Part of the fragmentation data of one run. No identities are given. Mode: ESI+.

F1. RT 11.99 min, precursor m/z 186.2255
(128.1358,18%) | (130.1556,100%) | (131.0834,5%) | (131.1649,32%) | (133.8847,10%) | (179.9189,4%)

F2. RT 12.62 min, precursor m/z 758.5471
(98.9778,28%) | (100.1068,4%) | (124.9978,26%) | (163.0105,11%) | (169.1206,11%) | (184.0688,100%) | (301.9821,9%) | (372.1169,12%) | (464.2846,16%) | (472.6732,6%) | (496.3214,11%) | (575.5010,16%) | (576.1465,5%) | (614.5334,12%) | (614.7376,4%) | (661.4102,7%) | (679.5503,13%) | (721.5329,8%) | (733.4026,6%) | (754.3929,7%) | (754.7652,4%) | (756.1410,7%) | (756.3547,5%) | (756.5593,11%)

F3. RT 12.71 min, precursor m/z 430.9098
(90.9694,39%) | (158.9640,100%) | (294.9352,29%) | (295.0785,29%) | (308.2501,27%) | (318.1284,16%) | (391.1778,13%)

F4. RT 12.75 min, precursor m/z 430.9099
(158.8735,6%) | (158.9626,100%) | (294.9413,12%) | (353.6755,11%) | (366.1075,11%)

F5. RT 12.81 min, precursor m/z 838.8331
(158.9611,6%) | (263.2440,2%) | (294.9402,4%) | (295.9249,3%) | (362.9178,6%) | (363.9331,1%) | (430.6667,1%) | (430.9120,100%) | (431.4180,1%) | (431.9171,16%) | (432.9196,8%) | (433.4037,1%) | (441.4662,1%) | (443.1758,2%) | (498.9317,2%) | (499.8642,2%) | (566.8829,11%) | (567.8809,2%) | (594.4093,2%) | (675.1002,2%) | (702.8700,4%)

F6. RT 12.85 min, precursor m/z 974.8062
(158.9662,12%) | (257.2170,2%) | (294.9439,3%) | (321.2972,2%) | (337.8839,2%) | (363.9314,1%) | (430.9130,100%) | (431.2131,1%) | (431.9153,34%) | (432.5237,2%) | (432.8011,1%) | (432.9190,6%) | (433.8559,1%) | (434.9849,2%) | (437.0196,2%) | (443.1311,1%) | (461.2225,2%) | (463.1260,1%) | (471.9225,3%) | (566.8951,8%) | (567.8945,2%) | (699.1586,1%) | (699.4934,1%) | (702.8506,12%) | (703.8513,5%) | (705.8995,3%) | (816.3190,2%) | (838.8176,3%)

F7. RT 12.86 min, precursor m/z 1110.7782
(158.9625,13%) | (294.9334,9%) | (353.6576,1%) | (363.9370,1%) | (429.6809,1%) | (430.7448,1%) | (430.9136,100%) | (431.2364,1%) | (431.4890,1%) | (431.9180,6%) | (448.9406,2%) | (479.5349,1%) | (566.8879,28%) | (567.8967,5%) | (568.8841,2%) | (632.0434,1%) | (634.8407,1%) | (702.8616,25%) | (703.8692,3%) | (736.5530,1%) | (770.8482,2%) | (831.1680,1%) | (838.8405,66%) | (839.0586,3%) | (839.8298,8%) | (840.8075,3%) | (974.8174,7%) | (975.8403,1%)

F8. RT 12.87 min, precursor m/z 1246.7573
(158.9652,6%) | (223.8495,2%) | (294.9374,6%) | (362.9256,2%) | (430.4631,2%) | (430.9111,100%) | (431.4066,2%) | (431.9120,6%) | (432.9339,2%) | (448.9256,1%) | (521.3497,1%) | (566.8828,5%) | (702.8594,38%) | (703.8799,7%) | (719.0700,1%) | (838.8384,19%) | (839.8542,5%) | (974.8134,43%) | (975.3126,1%) | (975.8186,8%) | (976.8304,2%) | (1110.7766,5%) | (1111.8423,2%)

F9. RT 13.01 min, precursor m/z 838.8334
(158.9650,9%) | (295.9391,2%) | (406.2687,1%) | (428.4772,1%) | (428.7379,1%) | (430.9139,100%) | (431.4317,1%) | (431.9141,31%) | (432.3799,1%) | (432.9155,11%) | (448.9542,1%) | (566.9028,4%) | (567.8877,2%) | (702.8666,4%)

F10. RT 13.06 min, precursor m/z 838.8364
(158.9613,5%) | (295.9344,1%) | (430.4369,1%) | (430.9142,100%) | (431.7006,1%) | (431.9173,36%) | (432.9127,11%) | (441.4492,1%) | (448.2677,1%) | (472.9291,1%) | (566.8854,3%) | (567.9069,2%) | (702.8313,2%)

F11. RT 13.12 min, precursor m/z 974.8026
(136.1159,1%) | (158.9652,8%) | (159.9653,1%) | (176.9741,2%) | (294.9298,3%) | (429.0713,1%) | (430.1245,2%) | (430.9147,100%) | (431.9186,22%) | (432.3865,1%) | (432.9112,7%) | (433.8951,2%) | (477.1002,2%) | (566.8807,7%) | (567.0402,1%) | (567.9036,2%) | (568.8971,1%) | (661.1354,2%) | (702.8578,13%) | (703.8431,3%) | (704.8466,1%) | (838.8152,1%) | (840.8301,2%)

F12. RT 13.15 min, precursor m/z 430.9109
(114.0330,8%) | (158.1605,5%) | (158.8551,4%) | (158.9653,100%) | (159.9625,9%) | (160.9672,12%) | (294.9391,14%) | (335.9549,3%) | (362.2363,5%) | (362.7904,3%) | (397.1780,5%) | (428.7484,3%) | (429.3008,13%)

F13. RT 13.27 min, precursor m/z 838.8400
(158.9613,4%) | (267.7856,1%) | (294.9339,1%) | (430.9128,100%) | (431.9175,26%) | (432.9198,12%) | (473.0404,1%) | (566.8966,2%) | (567.8771,2%)

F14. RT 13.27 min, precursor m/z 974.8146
(158.9633,3%) | (294.9877,2%) | (322.9922,2%) | (363.9614,1%) | (398.1817,2%) | (430.5033,2%) | (430.9119,100%) | (431.2024,1%) | (431.4872,1%) | (431.9208,40%) | (432.2893,1%) | (432.9179,11%) | (433.9742,2%) | (443.1855,1%) | (514.1440,3%) | (566.8849,12%) | (567.8985,6%) | (568.9021,1%) | (569.0930,2%) | (702.8653,10%) | (703.8777,3%) | (704.9036,1%) | (706.9088,2%) | (719.9171,1%) | (770.8269,2%) | (838.7554,2%) | (840.8218,1%) | (841.8323,1%)

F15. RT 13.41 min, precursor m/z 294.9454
(136.1095,2%) | (158.8814,6%) | (158.9657,100%) | (159.9637,15%) | (160.2001,2%)

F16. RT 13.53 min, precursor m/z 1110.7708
(158.9649,9%) | (159.9654,1%) | (294.9359,3%) | (362.9202,1%) | (430.9127,100%) | (431.9219,4%) | (432.9087,2%) | (566.8854,29%) | (567.8936,2%) | (702.8644,28%) | (703.8685,2%) | (838.8311,44%) | (839.1304,2%) | (839.8383,6%) | (840.0985,1%) | (840.8468,3%) | (974.8093,6%)

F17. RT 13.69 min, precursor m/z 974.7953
(158.9630,4%) | (294.9495,2%) | (295.9378,1%) | (336.1398,1%) | (367.3931,1%) | (401.0642,1%) | (430.9147,100%) | (431.7077,1%) | (431.9106,25%) | (432.9134,11%) | (433.6884,1%) | (448.9097,2%) | (566.8787,6%) | (567.8899,2%) | (702.8631,8%) | (703.8634,2%) | (838.8451,2%)

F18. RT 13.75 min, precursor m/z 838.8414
(158.9648,3%) | (294.9338,2%) | (430.9139,100%) | (431.9117,22%) | (432.9147,10%) | (433.9339,2%) | (448.9335,2%) | (566.8869,4%)

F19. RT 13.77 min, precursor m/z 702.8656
(158.9675,11%) | (294.9393,12%) | (430.9121,100%) | (431.9144,8%) | (432.9160,1%)

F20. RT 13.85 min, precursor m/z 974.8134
(158.9679,10%) | (159.9674,2%) | (294.9487,2%) | (295.0507,1%) | (295.9529,1%) | (428.8128,2%) | (429.7426,2%) | (430.1417,1%) | (430.4970,1%) | (430.9102,100%) | (431.9171,22%) | (432.9155,8%) | (433.9509,1%) | (434.9334,2%) | (546.6689,2%) | (550.7281,2%) | (566.9073,2%) | (567.8945,2%) | (590.0239,2%) | (702.8561,11%) | (703.8723,4%) | (704.8758,3%) | (721.0800,1%)

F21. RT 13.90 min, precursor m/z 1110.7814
(158.9633,12%) | (294.9405,5%) | (430.9118,100%) | (431.9162,10%) | (432.9157,2%) | (566.8859,29%) | (567.8895,3%) | (702.8620,24%) | (703.8798,3%) | (838.8369,40%) | (839.8567,6%) | (840.8556,2%) | (974.8157,6%)

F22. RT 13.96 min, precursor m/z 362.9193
(93.8620,7%) | (158.9564,100%) | (166.0866,15%) | (238.1279,4%) | (282.8803,18%) | (305.1570,33%) | (309.8805,15%) | (326.2102,8%) | (361.3170,11%)

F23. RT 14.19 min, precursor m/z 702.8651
(158.9647,11%) | (294.9369,13%) | (430.5107,1%) | (430.9127,100%) | (431.9176,7%) | (432.9169,1%)

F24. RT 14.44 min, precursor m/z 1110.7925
(158.9655,9%) | (294.9489,4%) | (430.9128,100%) | (431.9209,8%) | (566.8849,35%) | (567.8813,4%) | (702.8598,28%) | (703.8645,4%) | (838.8362,46%) | (839.8382,8%) | (840.8445,3%) | (974.8151,5%) | (975.7997,2%) | (1110.7773,1%)

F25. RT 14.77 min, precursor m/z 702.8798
(158.9642,11%) | (294.9346,11%) | (430.9134,100%) | (431.9181,10%) | (432.9209,3%)

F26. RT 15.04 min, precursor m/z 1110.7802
(158.9661,16%) | (226.9520,1%) | (294.9389,22%) | (295.9332,2%) | (362.9240,28%) | (363.9330,1%) | (430.9118,100%) | (431.9181,7%) | (498.9069,2%) | (566.8884,42%) | (567.8974,3%) | (634.8782,10%) | (702.8617,28%) | (703.1172,1%) | (703.8514,3%) | (770.8491,4%) | (838.8376,50%) | (839.8406,8%) | (840.8366,3%) | (906.8390,4%) | (974.8197,9%) | (1042.7948,1%)

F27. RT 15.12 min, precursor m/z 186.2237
(130.0736,8%) | (130.1579,100%) | (131.8627,6%) | (151.9404,8%) | (186.2237,15%)

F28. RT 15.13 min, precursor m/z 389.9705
(130.9920,3%) | (131.9978,5%) | (223.9619,3%) | (252.0010,3%) | (262.0132,2%) | (273.9532,9%) | (274.9612,6%) | (276.0165,5%) | (279.0257,3%) | (289.9850,2%) | (290.9582,3%) | (291.9741,25%) | (293.9440,2%) | (301.9869,48%) | (302.9977,5%) | (304.9998,3%) | (317.9376,3%) | (319.9981,5%) | (321.9951,3%) | (344.1049,4%) | (345.9796,100%) | (346.1822,4%) | (346.9890,20%) | (368.9008,3%) | (374.8387,3%) | (379.1269,3%) | (388.2971,4%) | (389.9752,29%)

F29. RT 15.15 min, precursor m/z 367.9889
(122.9382,2%) | (129.9323,4%) | (138.9660,3%) | (140.9795,4%) | (155.9425,2%) | (255.0110,2%) | (263.0159,3%) | (263.9825,4%) | (264.9887,70%) | (265.9848,10%) | (266.9997,2%) | (274.1797,3%) | (280.0179,14%) | (280.9922,3%) | (281.0836,3%) | (281.9909,8%) | (283.0394,4%) | (295.9571,3%) | (306.0096,2%) | (322.0018,3%) | (323.3986,2%) | (323.7438,2%) | (323.7968,2%) | (324.0013,100%) | (325.0035,14%) | (325.9834,3%) | (329.1618,2%) | (367.9873,2%)

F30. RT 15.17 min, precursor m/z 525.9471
(104.1031,3%) | (104.9832,2%) | (105.1051,2%) | (132.0017,9%) | (291.9749,11%) | (302.0035,4%) | (343.9952,2%) | (345.9832,40%) | (346.9897,6%) | (364.3756,2%) | (385.3029,3%) | (386.2694,4%) | (389.9721,100%) | (390.9814,13%) | (401.9576,2%) | (414.9514,2%) | (415.9838,2%) | (419.9488,3%) | (434.9973,2%) | (438.9830,2%) | (464.2289,2%) | (475.9582,2%) | (481.2305,5%) | (481.9493,7%) | (482.2027,2%) | (485.2116,2%) | (495.8240,2%) | (524.3688,5%)

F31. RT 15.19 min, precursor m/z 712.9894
(273.9639,12%) | (280.9921,10%) | (287.1287,9%) | (289.0196,10%) | (292.9052,10%) | (336.9162,13%) | (345.9837,17%) | (354.9217,11%) | (369.0147,17%) | (389.9741,34%) | (450.0176,9%) | (458.9551,10%) | (484.2028,13%) | (597.8668,11%) | (607.0123,13%) | (607.9802,21%) | (623.0051,20%) | (625.0097,38%) | (626.0281,18%) | (627.8680,10%) | (667.0328,12%) | (668.0240,16%) | (668.9910,100%) | (670.0060,70%) | (671.0090,16%) | (671.8760,12%) | (691.0163,13%) | (701.4091,10%)

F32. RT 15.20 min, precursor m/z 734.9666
(124.9927,12%) | (308.9170,11%) | (321.0016,14%) | (344.9874,17%) | (345.9874,20%) | (346.9861,22%) | (369.0170,11%) | (388.2840,10%) | (389.9831,10%) | (394.9222,14%) | (418.9180,10%) | (430.9891,9%) | (460.9085,13%) | (463.9537,11%) | (604.9933,13%) | (645.0034,14%) | (646.9963,100%) | (647.9993,23%) | (679.9624,11%) | (689.9738,20%) | (690.9886,95%) | (691.9825,39%) | (694.9403,11%) | (714.5724,11%) | (731.5982,33%) | (732.5779,66%) | (732.9891,16%) | (734.9686,91%)

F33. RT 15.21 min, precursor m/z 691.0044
(104.1013,17%) | (141.1031,34%) | (262.9605,20%) | (302.0073,15%) | (308.9275,21%) | (336.9144,16%) | (344.0206,18%) | (346.0147,18%) | (389.9864,21%) | (473.8675,17%) | (487.8560,23%) | (509.9934,15%) | (521.8405,15%) | (553.9109,17%) | (585.0040,18%) | (590.8985,17%) | (599.0061,20%) | (601.0120,22%) | (602.0003,21%) | (603.0270,59%) | (604.0197,15%) | (615.8878,15%) | (625.8460,16%) | (631.8883,17%) | (647.0105,100%) | (648.0486,35%) | (649.0435,19%) | (673.8721,21%)

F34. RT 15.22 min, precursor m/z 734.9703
(98.9763,9%) | (114.0576,10%) | (124.9935,15%) | (321.0002,11%) | (328.9818,9%) | (329.1030,9%) | (333.0054,8%) | (345.9917,10%) | (354.9319,9%) | (366.9298,8%) | (390.9682,8%) | (407.9046,9%) | (408.9428,11%) | (412.9695,10%) | (424.0293,11%) | (446.9371,9%) | (545.9395,13%) | (558.9948,11%) | (628.9755,13%) | (644.9851,10%) | (646.9882,61%) | (647.9871,41%) | (668.9920,9%) | (690.9869,89%) | (691.9822,10%) | (731.5952,23%) | (732.5787,25%) | (734.9771,100%)

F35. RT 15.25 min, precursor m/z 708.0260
(98.0590,5%) | (112.0903,8%) | (113.1033,12%) | (141.1056,4%) | (302.0174,13%) | (303.0299,4%) | (304.0203,5%) | (304.9690,3%) | (344.0144,4%) | (346.0722,5%) | (372.9305,4%) | (387.9756,5%) | (541.0345,4%) | (585.0171,5%) | (603.0232,16%) | (604.0190,6%) | (645.0316,8%) | (646.0421,5%) | (647.0194,100%) | (648.0291,38%) | (659.3641,5%) | (665.0175,4%) | (667.0075,6%) | (689.0320,5%) | (690.0092,7%) | (691.0188,48%) | (692.0121,19%) | (705.5482,6%)

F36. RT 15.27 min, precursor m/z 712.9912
(264.9739,8%) | (279.9903,6%) | (333.1720,7%) | (345.9964,13%) | (354.9228,11%) | (358.9222,12%) | (369.0029,14%) | (369.9753,9%) | (389.9790,18%) | (414.9697,9%) | (422.8884,6%) | (458.9298,12%) | (481.0071,7%) | (563.0129,9%) | (595.0007,11%) | (607.0096,10%) | (615.9058,11%) | (622.9944,8%) | (625.0028,44%) | (626.8989,10%) | (627.8872,23%) | (629.8808,9%) | (646.8737,8%) | (667.0125,7%) | (669.0004,100%) | (670.0009,18%) | (671.8832,17%) | (673.8594,11%)

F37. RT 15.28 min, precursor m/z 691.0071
(93.0662,12%) | (104.1031,11%) | (111.0937,11%) | (112.0926,12%) | (116.0773,15%) | (125.0061,12%) | (302.9075,12%) | (340.9359,12%) | (346.0053,42%) | (347.0070,15%) | (349.0141,11%) | (369.9606,11%) | (387.0033,13%) | (416.9486,12%) | (442.8939,14%) | (458.9502,10%) | (478.8711,11%) | (576.0316,11%) | (582.9761,14%) | (601.0471,18%) | (603.0331,48%) | (604.0240,34%) | (626.9567,11%) | (627.9075,14%) | (645.0317,12%) | (647.0212,100%) | (648.0392,25%) | (689.4677,13%)

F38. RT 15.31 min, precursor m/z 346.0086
(96.9546,2%) | (97.0708,23%) | (98.0777,4%) | (98.9732,4%) | (99.0866,8%) | (99.9429,3%) | (101.9740,3%) | (111.0939,11%) | (112.0975,53%) | (113.0974,7%) | (114.9749,4%) | (115.9734,3%) | (116.9838,6%) | (127.9776,2%) | (132.9406,2%) | (135.9585,2%) | (153.9922,2%) | (172.0367,2%) | (229.9950,2%) | (256.2604,2%) | (258.0366,8%) | (261.9897,2%) | (299.0040,2%) | (300.0183,2%) | (302.0187,100%) | (303.0197,15%) | (307.2332,2%) | (336.9244,2%)

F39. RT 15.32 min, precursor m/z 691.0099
(98.0729,19%) | (284.0267,20%) | (285.0192,14%) | (345.9994,17%) | (347.0070,16%) | (349.0153,25%) | (350.9686,19%) | (389.8230,16%) | (405.9690,14%) | (427.9538,13%) | (498.7827,14%) | (506.8918,16%) | (515.8737,18%) | (525.9423,18%) | (532.9023,14%) | (533.8083,14%) | (552.2452,18%) | (567.8298,14%) | (571.1978,19%) | (583.9519,14%) | (585.0392,35%) | (603.0225,71%) | (604.0283,32%) | (629.3201,17%) | (647.0277,100%) | (648.0253,53%) | (650.0024,14%) | (671.1149,17%)

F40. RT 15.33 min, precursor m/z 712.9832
(264.9925,15%) | (273.9674,16%) | (279.0067,14%) | (291.9690,13%) | (345.9922,12%) | (352.9274,16%) | (354.9330,63%) | (361.0247,12%) | (367.9845,17%) | (385.8556,14%) | (389.9771,30%) | (396.9286,15%) | (405.8802,12%) | (420.9516,13%) | (595.0086,26%) | (597.0017,13%) | (606.9847,21%) | (625.0137,42%) | (627.8771,16%) | (645.9125,13%) | (649.0178,12%) | (668.9976,100%) | (669.9858,32%) | (670.9191,12%) | (671.8846,19%) | (673.9078,15%) | (693.0321,13%) | (712.9860,50%)

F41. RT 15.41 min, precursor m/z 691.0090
(103.0559,14%) | (112.0767,15%) | (116.0634,13%) | (131.9990,10%) | (291.9866,10%) | (302.0177,14%) | (303.8030,10%) | (319.9708,10%) | (341.0524,13%) | (345.9932,37%) | (346.1184,11%) | (348.0109,10%) | (363.0020,21%) | (389.9822,13%) | (390.9922,11%) | (407.6805,11%) | (482.8726,13%) | (496.3983,19%) | (573.0331,13%) | (585.0221,18%) | (601.0460,19%) | (603.0181,59%) | (610.6658,11%) | (645.0232,13%) | (647.0184,100%) | (648.0357,49%) | (649.0236,15%) | (650.0330,19%)

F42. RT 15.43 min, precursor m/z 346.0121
(95.0537,4%) | (96.0598,5%) | (97.0730,26%) | (98.0736,8%) | (99.0853,11%) | (99.9438,4%) | (100.9545,4%) | (101.9619,5%) | (106.0610,3%) | (111.0929,15%) | (111.9914,3%) | (112.0985,100%) | (113.1022,6%) | (113.9607,6%) | (114.0450,3%) | (116.9793,5%) | (117.9709,3%) | (123.9549,3%) | (131.9988,5%) | (145.0036,3%) | (145.9890,6%) | (185.9980,3%) | (258.0287,32%) | (259.0130,4%) | (302.0213,95%) | (303.0224,18%) | (344.0104,3%) | (346.0168,9%)

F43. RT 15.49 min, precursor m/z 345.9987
(83.9480,3%) | (84.9598,3%) | (97.0711,27%) | (97.9640,3%) | (98.0782,7%) | (99.0866,16%) | (100.9463,4%) | (110.9771,3%) | (111.0898,40%) | (112.0958,82%) | (113.0982,21%) | (114.0808,3%) | (114.9340,7%) | (115.0752,3%) | (115.9716,6%) | (116.9818,4%) | (117.0633,3%) | (130.9722,6%) | (137.0176,3%) | (145.9860,8%) | (215.0401,3%) | (230.2906,3%) | (258.0243,30%) | (259.0127,4%) | (278.9305,3%) | (300.0104,5%) | (302.0201,100%) | (303.0217,32%)

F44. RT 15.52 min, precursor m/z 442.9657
(111.0746,33%) | (112.0990,30%) | (113.9569,22%) | (120.9619,30%) | (213.9064,27%) | (263.9530,32%) | (285.8125,30%) | (285.9561,24%) | (287.9313,22%) | (300.8287,31%) | (306.9333,30%) | (328.9201,41%) | (330.8614,33%) | (333.2301,19%) | (335.0270,29%) | (341.8995,19%) | (344.0302,33%) | (345.9937,44%) | (347.0164,34%) | (363.9842,23%) | (373.9372,30%) | (375.0440,20%) | (394.4716,44%) | (396.4473,100%) | (397.8527,21%) | (397.9646,26%) | (440.8393,25%) | (441.3196,46%)

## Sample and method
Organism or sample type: Homo sapiens
Instrument: micrOTOF-Q II
Study: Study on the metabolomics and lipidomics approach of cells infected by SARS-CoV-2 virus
